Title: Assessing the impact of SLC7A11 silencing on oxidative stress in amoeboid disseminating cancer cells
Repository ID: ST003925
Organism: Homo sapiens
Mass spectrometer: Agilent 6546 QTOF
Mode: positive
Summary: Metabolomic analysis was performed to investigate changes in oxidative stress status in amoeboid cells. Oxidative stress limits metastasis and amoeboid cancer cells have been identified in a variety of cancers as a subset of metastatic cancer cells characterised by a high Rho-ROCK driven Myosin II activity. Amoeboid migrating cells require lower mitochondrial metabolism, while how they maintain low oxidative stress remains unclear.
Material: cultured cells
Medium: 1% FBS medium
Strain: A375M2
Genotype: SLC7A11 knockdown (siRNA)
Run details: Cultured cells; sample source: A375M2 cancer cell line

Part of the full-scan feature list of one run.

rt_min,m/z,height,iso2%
6.97,119.049,1.1e5,-
6.97,182.080,7.5e4,-
6.97,147.043,4.8e4,-
6.98,132.101,1.4e5,-
7.00,346.011,5.6e4,-
7.03,294.105,7.1e5,2
7.03,209.091,4.4e5,-
7.03,255.096,3.4e5,-
7.03,272.123,2.7e5,-
7.03,130.049,1.4e5,-
7.03,226.118,1.3e5,-
7.03,156.065,6.2e4,-
7.10,257.112,7.2e4,3
7.12,281.123,4.2e5,2
7.12,211.107,1.3e5,2
7.12,524.190,8.8e4,9
7.12,279.094,6.7e4,-
7.12,465.316,3.8e4,-
7.13,235.118,2.2e5,-
7.15,165.030,4.4e4,-
7.15,218.138,3.8e4,-
7.17,295.139,3.7e4,-
7.17,355.142,3.6e4,6
7.20,199.107,4.0e5,1
7.20,267.094,1.8e5,-
7.20,171.112,5.3e4,-
7.22,181.096,1.6e5,-
7.22,245.112,1.5e5,-
7.22,100.075,7.9e4,-
7.29,195.112,3.6e6,1
7.29,241.117,9.2e5,2
7.29,209.091,2.7e5,-
7.29,255.096,1.6e5,-
7.29,273.107,1.3e5,4
7.29,295.089,1.1e5,3
7.29,130.049,5.6e4,-
7.29,167.081,4.4e4,-
7.29,285.081,4.0e4,-
7.29,213.122,3.3e4,-
7.30,263.099,2.4e6,2
7.30,503.209,9.9e4,7
7.30,156.065,3.7e4,-
7.30,196.125,3.3e4,-
7.40,218.138,5.4e4,-
7.42,204.039,1.3e5,-
7.42,165.030,5.1e4,-
7.44,212.037,5.2e4,5
7.44,269.056,3.1e4,-
7.44,264.113,2.9e4,-
7.45,230.047,2.9e5,6
7.45,247.073,2.3e5,6
7.45,201.068,1.6e5,6
7.45,158.026,1.0e5,6
7.45,184.042,5.3e4,-
7.45,202.052,4.5e4,31
7.45,113.005,3.4e4,-
7.45,128.070,2.9e4,-
7.47,209.091,3.2e5,2
7.47,227.102,2.8e5,2
7.47,126.054,1.8e5,-
7.47,273.107,1.6e5,3
7.47,255.096,1.6e5,-
7.47,156.065,4.5e4,-
7.47,487.017,3.8e4,-
7.49,295.089,1.8e5,2
7.52,257.055,6.5e5,5
7.54,491.121,4.5e4,18
7.55,190.016,8.5e4,6
7.57,235.074,8.7e5,5
7.57,218.047,1.7e5,5
7.57,110.025,8.7e4,5
7.62,396.259,3.0e5,4
7.62,197.127,5.3e4,-
7.65,295.125,6.9e4,3
7.65,200.091,3.6e4,-
7.70,102.925,3.1e4,-
7.72,118.920,8.2e4,-
7.72,236.899,3.9e4,-
7.72,116.941,2.9e4,-
7.74,408.259,8.2e4,4
7.82,241.127,4.3e4,-
7.84,396.259,1.6e5,4
7.87,264.144,3.5e4,-
7.90,195.112,2.3e6,1
7.90,241.117,7.9e5,1
7.90,263.099,7.5e5,2
7.90,213.122,4.8e4,-
7.90,142.086,3.9e4,-
7.90,285.081,3.5e4,-
7.90,455.027,3.2e4,-
7.92,121.064,3.3e4,-
7.95,468.279,3.0e4,-
7.97,379.995,3.7e4,-
7.97,578.363,3.0e4,-
7.99,120.080,5.3e6,1
7.99,103.054,1.4e6,1
7.99,105.044,2.1e5,-
7.99,166.085,2.0e5,-
7.99,131.048,1.0e5,-
7.99,105.069,5.2e4,-
